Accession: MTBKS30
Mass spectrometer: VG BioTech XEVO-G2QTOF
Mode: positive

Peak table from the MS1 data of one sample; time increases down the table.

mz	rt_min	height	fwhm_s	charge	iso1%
188.956	10.68	1.5e2	2	-	-
240.163	10.68	1.4e2	4	-	-
148.061	10.68	1.1e2	2	-	-
132.531	10.69	1.5e2	2	-	-
90.505	10.69	5.9e2	7	-	-
114.016	10.69	1.6e2	1	-	-
160.983	10.69	1.3e2	2	-	-
101.070	10.69	2.6e2	1	-	-
141.984	10.69	2.4e2	2	-	-
109.520	10.69	1.4e2	2	-	-
190.955	10.70	2.4e2	1	-	-
131.532	10.70	3.1e2	4	-	-
91.504	10.70	2.6e2	5	-	-
255.231	10.70	2.1e2	2	-	-
188.960	10.71	1.8e2	2	-	-
112.521	10.71	2.0e2	2	-	-
110.020	10.72	1.8e2	5	-	-
113.016	10.72	3.3e2	1	-	-
648.228	10.72	1.2e2	1	-	-
90.508	10.73	3.5e2	3	-	-
156.989	10.73	1.9e2	3	-	-
91.500	10.73	1.8e2	3	-	-
132.530	10.73	1.4e2	1	-	-
186.981	10.73	4.3e2	6	-	-
140.994	10.73	2.1e2	5	-	-
141.987	10.73	1.9e2	3	-	-
354.408	10.74	2.8e2	3	-	-
337.278	10.74	2.5e2	3	-	-
449.113	10.74	1.5e2	4	-	-
171.143	10.76	1.5e2	3	-	-
148.060	10.76	1.4e2	4	-	-
141.982	10.77	2.2e2	3	-	-
225.165	10.77	1.5e2	2	-	-
158.116	10.77	1.4e2	5	-	-
381.080	10.78	1.2e2	7	-	-
113.018	10.78	2.2e2	8	-	-
240.154	10.78	1.7e2	3	-	-
163.039	10.79	3.0e2	5	-	-
226.184	10.79	1.2e2	4	-	-
337.283	10.81	1.3e2	4	-	-
240.166	10.81	1.2e2	5	-	-
337.273	10.82	3.3e2	5	-	-
524.373	10.82	2.6e2	8	-	-
684.475	10.82	1.7e2	3	-	-
685.497	10.83	1.3e2	4	-	-
255.234	10.83	4.5e2	4	-	-
401.269	10.83	1.2e2	3	-	-
240.156	10.84	2.0e2	3	-	-
336.324	10.84	1.6e2	4	-	-
639.435	10.85	5.7e2	4	-	-
354.414	10.85	1.8e2	4	-	-
363.304	10.85	1.6e2	4	-	-
109.521	10.85	1.6e2	16	-	-
275.257	10.85	1.6e2	2	-	-
255.232	10.86	5.0e2	16	-	-
363.315	10.86	1.8e2	3	-	-
723.460	10.86	1.7e2	11	-	-
212.162	10.86	1.4e2	3	-	-
449.110	10.87	4.6e2	10	-	-
571.603	10.87	3.0e2	4	-	-
123.117	10.87	2.3e2	9	-	-
255.219	10.87	2.2e2	7	-	-
173.133	10.87	1.7e2	6	-	-
279.091	10.87	1.4e2	5	-	-
284.910	10.87	1.3e2	15	-	-
298.246	10.87	1.1e2	9	-	-
421.358	10.88	3.6e2	14	-	-
151.098	10.88	1.8e2	5	-	-
264.235	10.88	1.7e2	5	-	-
182.962	10.88	1.6e2	6	-	-
321.222	10.88	1.6e2	4	-	-
185.192	10.88	1.2e2	6	-	-
247.242	10.88	1.1e2	6	-	-
608.246	10.88	3.0e2	6	-	-
317.214	10.88	2.4e2	3	-	-
679.428	10.88	2.4e2	14	-	-
241.217	10.88	2.2e2	11	-	-
445.121	10.88	1.6e2	5	-	-
625.271	10.88	1.2e2	3	-	-
135.116	10.88	1.2e2	6	-	-
221.149	10.88	1.2e2	9	-	-
284.270	10.92	5.7e2	6	-	-
297.245	10.92	3.5e2	15	-	-
459.316	10.92	3.3e2	14	-	-
466.408	10.92	1.9e2	14	-	-
466.385	10.92	1.7e2	5	-	-
109.103	10.92	1.7e2	8	-	-
391.044	10.92	1.3e2	7	-	-
438.379	10.93	4.6e2	9	-	-
235.207	10.93	4.5e2	6	-	-
435.288	10.93	4.2e2	12	-	-
153.127	10.93	3.4e2	10	-	-
245.229	10.93	3.3e2	6	-	-
110.019	10.93	2.8e2	6	-	-
411.217	10.93	2.4e2	8	-	-
111.118	10.93	1.6e2	9	-	-
353.087	10.93	1.5e2	7	-	-
254.153	10.93	1.5e2	9	-	-
187.127	10.93	1.5e2	6	-	-
435.275	10.93	1.4e2	8	-	-
151.147	10.93	1.4e2	13	-	-
633.434	10.93	1.4e2	4	-	-
633.410	10.94	4.7e2	2	-	-
547.362	10.94	4.4e2	8	1	28
249.256	10.94	4.2e2	10	-	-
635.408	10.94	4.2e2	8	-	-
615.404	10.94	3.3e2	6	-	-
435.294	10.94	3.2e2	6	-	-
282.278	10.94	2.9e2	4	-	-
634.427	10.94	2.8e2	3	-	-
317.207	10.94	2.6e2	3	-	-
167.108	10.94	2.5e2	5	-	-
341.210	10.94	1.9e2	10	-	-
291.198	10.94	1.5e2	9	-	-
95.085	10.94	1.4e2	12	-	-
316.199	10.94	1.3e2	10	-	-
155.107	10.94	1.1e2	8	-	-
503.337	10.96	4.6e2	11	-	-
504.334	10.96	2.4e2	4	-	-
315.195	10.96	1.5e2	7	-	-
527.440	10.96	1.3e2	6	-	-
415.284	10.97	5.6e2	7	-	-
482.411	10.97	4.5e2	5	1	34
354.406	10.97	4.3e2	5	-	-
570.462	10.97	3.6e2	9	-	-
465.376	10.97	3.4e2	8	-	-
526.423	10.97	3.2e2	7	-	-
422.386	10.97	3.1e2	4	-	-
184.133	10.97	2.8e2	4	-	-
653.303	10.97	2.7e2	13	-	-
245.114	10.97	2.6e2	15	-	-
158.153	10.97	2.1e2	5	-	-
163.111	10.97	2.1e2	8	-	-
439.385	10.97	1.6e2	12	-	-
207.138	10.97	1.3e2	6	-	-
97.100	10.97	1.2e2	7	-	-
149.024	10.98	6.0e2	12	-	-
171.150	10.98	5.6e2	14	-	-
459.301	10.98	4.5e2	8	-	-
415.275	10.98	3.8e2	5	-	-
460.309	10.98	3.4e2	9	-	-
591.381	10.98	3.1e2	9	-	-
658.519	10.98	2.2e2	11	-	-
282.253	10.98	2.2e2	11	-	-
137.132	10.98	2.2e2	11	-	-
614.490	10.98	1.9e2	15	-	-
267.235	10.98	1.6e2	4	-	-
179.064	10.98	1.2e2	8	-	-
309.228	10.98	1.2e2	6	-	-
159.118	10.98	1.2e2	5	-	-
297.242	10.99	3.9e2	7	-	-
371.257	10.99	3.9e2	8	-	-
110.021	10.99	3.5e2	10	-	-
526.441	10.99	3.3e2	5	-	-
711.371	10.99	2.2e2	4	-	-
268.085	10.99	1.8e2	5	-	-
112.088	10.99	1.8e2	6	-	-
394.346	10.99	1.7e2	6	-	-
511.272	10.99	1.5e2	8	-	-
483.402	10.99	1.1e2	11	-	-
179.069	11.00	3.5e2	8	-	-
333.301	11.00	2.7e2	6	-	-
136.022	11.00	1.9e2	12	-	-
295.225	11.00	1.9e2	11	-	-
151.094	11.00	1.6e2	11	-	-
445.293	11.00	1.3e2	5	-	-
367.189	11.02	1.3e2	7	-	-
549.159	11.02	1.2e2	9	-	-
279.235	11.05	3.4e2	7	-	-
153.135	11.05	2.2e2	9	-	-
235.183	11.07	3.6e2	19	-	-
615.411	11.07	2.3e2	7	-	-
354.336	11.07	1.8e2	8	-	-
381.243	11.07	1.6e2	9	-	-
363.158	11.07	1.5e2	9	-	-
563.195	11.07	1.3e2	7	-	-
200.167	11.09	3.7e2	11	-	-
482.414	11.09	1.7e2	8	-	-
746.551	11.09	1.4e2	17	-	-
236.142	11.11	2.1e2	29	-	-
293.213	11.11	1.7e2	9	-	-
309.224	11.11	1.2e2	7	-	-
200.126	11.13	2.7e2	8	-	-
195.122	11.13	1.1e2	10	-	-
637.257	11.17	4.6e2	8	-	-
146.980	11.17	3.9e2	27	-	-
607.264	11.17	2.3e2	11	-	-
781.510	11.17	1.2e2	13	-	-
103.953	11.17	1.1e2	9	-	-
153.138	11.19	4.3e2	21	-	-
289.141	11.19	3.7e2	11	-	-
189.962	11.19	2.1e2	9	-	-
241.166	11.19	2.1e2	12	-	-
207.158	11.21	3.9e2	15	-	-
589.253	11.21	3.3e2	5	-	-
649.421	11.21	2.8e2	6	-	-
184.985	11.21	2.3e2	17	-	-
199.150	11.21	1.1e2	8	-	-
149.027	11.22	3.2e2	7	-	-
270.281	11.22	3.0e2	8	-	-
